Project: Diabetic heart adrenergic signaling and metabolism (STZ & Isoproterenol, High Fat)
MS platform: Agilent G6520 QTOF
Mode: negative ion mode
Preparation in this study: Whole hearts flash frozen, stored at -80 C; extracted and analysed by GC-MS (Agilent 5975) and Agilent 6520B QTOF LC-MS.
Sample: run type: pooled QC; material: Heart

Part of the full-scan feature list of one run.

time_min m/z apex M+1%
1.00 601.496 6.9e3 -
1.58 790.515 6.7e4 50
1.62 626.508 9.7e3 45
1.67 122.962 4.9e3 -
1.85 575.309 5.5e3 48
1.85 601.497 5.3e3 -
1.87 577.322 9.1e3 -
1.88 671.248 1.5e4 38
1.88 435.238 5.8e3 28
1.90 626.327 3.0e4 37
1.90 556.306 2.1e4 30
1.90 554.318 2.1e4 31
1.90 578.318 1.7e4 46
1.90 409.222 9.5e3 -
1.90 582.340 7.5e3 35
1.90 480.294 5.6e3 -
1.92 628.311 2.5e4 36
1.92 481.221 1.1e4 29
1.92 437.240 9.9e3 31
1.92 598.296 6.6e3 -
1.93 995.983 2.9e4 23
1.93 602.293 2.4e4 38
1.93 530.285 1.3e4 32
1.93 552.296 9.6e3 37
1.93 463.289 5.6e3 35
1.95 415.290 2.5e4 -
1.95 697.277 8.2e3 39
1.95 727.972 5.9e3 18
1.95 564.519 5.0e3 41
1.97 433.225 6.1e3 31
1.98 313.086 7.2e3 -
2.00 389.250 1.2e4 27
2.00 416.291 7.4e3 -
2.02 59.011 2.8e4 -
2.02 327.221 1.7e4 26
2.02 303.221 1.1e4 28
2.02 285.212 8.2e3 -
2.02 331.252 7.9e3 23
2.02 417.281 4.7e3 -
2.03 413.277 3.1e4 27
2.03 445.173 2.0e4 30
2.03 329.238 1.7e4 26
2.05 336.315 2.7e4 30
2.05 309.212 2.1e4 25
2.05 695.291 1.7e4 40
2.05 461.276 1.4e4 33
2.05 309.264 1.3e4 23
2.07 277.112 1.0e4 19
2.08 255.223 1.0e5 18
2.08 121.035 1.9e4 8
2.08 473.203 1.0e4 34
2.10 279.222 2.2e5 19
2.10 281.238 2.0e5 20
2.10 253.207 7.3e3 24
2.10 461.340 6.1e3 33
2.11 283.252 2.6e4 19
2.13 590.533 2.4e4 46
2.13 223.019 1.8e4 22
2.13 239.050 1.4e4 25
2.13 165.034 1.4e4 17
2.13 650.553 1.3e4 -
2.13 618.563 1.2e4 50
2.13 405.143 1.2e4 34
2.13 641.551 6.2e3 -
2.15 297.037 9.2e3 27
2.15 727.528 7.2e3 49
2.15 652.517 6.4e3 -
2.18 391.245 1.7e4 24
2.18 600.494 1.6e4 41
2.18 389.233 1.1e4 -
2.18 821.603 1.0e4 54
2.18 872.563 8.4e3 55
2.18 258.064 7.9e3 13
2.18 421.132 7.8e3 28
2.18 846.556 7.6e3 -
2.18 279.031 7.1e3 -
2.18 868.538 6.7e3 61
2.18 793.543 6.0e3 -
2.18 871.554 5.3e3 -
2.18 668.555 4.8e3 -
2.20 626.509 1.2e5 -
2.20 628.501 6.0e4 -
2.20 703.486 2.6e4 47
2.20 393.255 7.6e3 24
2.21 630.475 1.4e4 49
2.23 671.570 7.4e3 -
2.25 653.472 2.1e5 -
2.25 655.484 1.3e5 -
2.25 577.324 8.0e3 -
2.26 657.504 2.6e4 -
2.26 672.567 6.2e3 48
2.28 670.568 1.5e4 -
2.31 677.524 1.9e4 -
2.31 683.537 1.6e4 -
2.31 709.920 5.3e3 18
2.33 955.945 4.8e5 20
2.33 681.500 3.1e4 -
2.33 682.558 2.6e4 -
2.33 679.500 2.6e4 49
2.33 684.576 2.3e4 47
2.33 134.888 6.7e3 -
2.33 116.923 4.9e3 -
2.35 441.118 2.6e4 31
2.35 982.963 1.9e4 22
2.35 614.509 1.6e4 44
2.35 119.030 1.6e4 -
2.35 642.540 5.7e3 52
2.35 640.524 5.3e3 -
2.36 211.070 4.9e3 -
2.38 313.087 3.1e4 14
2.40 277.111 1.1e4 15
2.40 1169.609 8.2e3 -
2.40 1171.613 6.6e3 42
2.41 552.293 6.2e4 34
2.41 481.220 3.1e4 30
2.41 121.035 2.5e4 8
2.41 598.297 1.8e4 38
2.41 528.290 1.7e4 33
2.41 327.220 9.6e3 27
2.41 513.209 9.4e3 27
2.41 1097.612 6.9e3 70
2.41 483.234 6.8e3 45
2.41 303.221 6.2e3 26
2.41 1048.541 4.9e3 -
2.41 1193.645 4.7e3 59
2.43 626.327 3.8e5 35
2.43 578.326 1.5e5 31
2.43 433.221 2.0e4 26
2.43 1121.637 9.4e3 68
2.43 297.232 9.4e3 26
2.43 457.220 9.0e3 27
2.43 295.217 7.9e3 -
2.43 976.540 7.4e3 52
2.43 152.988 6.7e3 -
2.43 507.235 6.2e3 -
2.43 1149.671 5.9e3 56
2.43 1125.638 5.6e3 -
2.45 580.336 1.2e5 28
2.45 435.236 2.7e4 28
2.45 504.292 2.3e4 30
2.45 506.307 1.7e4 37
2.45 255.222 1.7e4 19
2.45 538.333 1.3e4 32
2.45 459.234 6.4e3 -
2.45 1004.571 5.3e3 59
2.46 554.327 4.0e5 27
2.46 556.309 1.2e5 27
2.46 480.293 6.7e4 29
2.46 409.222 5.3e4 22
2.46 494.308 1.3e4 34
2.46 568.341 1.0e4 31
2.46 1077.667 9.9e3 55
2.46 464.275 7.7e3 29
2.46 1049.628 6.5e3 60
2.48 582.358 3.3e5 30
2.48 530.284 7.7e4 28
2.48 508.323 5.3e4 27
2.48 904.539 7.2e3 45
2.48 933.573 6.4e3 35
2.48 946.588 4.8e3 57
2.50 584.343 9.0e4 27
2.50 437.252 5.3e4 23
2.50 560.313 2.8e4 29
2.50 463.267 1.2e4 -
2.50 932.571 1.2e4 42
2.50 522.339 1.1e4 30
2.50 1053.632 8.4e3 51
2.50 960.601 6.5e3 56
2.50 1081.661 5.0e3 68
2.51 618.320 4.9e3 41
2.53 111.014 2.5e4 9
2.65 498.913 7.7e3 -
2.75 489.261 9.1e3 35
2.76 302.054 6.3e3 -
2.79 279.028 4.5e4 13
2.81 243.052 2.9e4 12
2.86 979.987 1.3e5 -
2.88 582.218 2.3e4 31
2.89 473.266 1.0e4 40
2.91 524.262 8.0e5 30
2.91 327.220 2.6e4 29
2.91 1071.513 7.8e3 59
2.91 546.242 5.6e3 30
2.93 421.212 6.0e5 22
2.93 1049.532 2.7e4 62
2.93 528.287 8.9e3 24
2.94 1025.532 7.9e3 61
2.94 303.221 5.5e3 23
2.96 500.261 1.2e5 28
2.96 121.024 7.2e3 -
2.96 321.198 6.6e3 17
2.98 460.267 9.5e3 34
2.99 865.475 1.2e4 54
2.99 1003.548 4.9e3 51
3.01 368.963 3.4e4 7
3.01 307.183 6.8e3 23
3.01 381.222 6.1e3 -
3.01 337.192 5.6e3 24
3.03 462.283 4.4e4 27
3.03 196.029 5.1e3 -
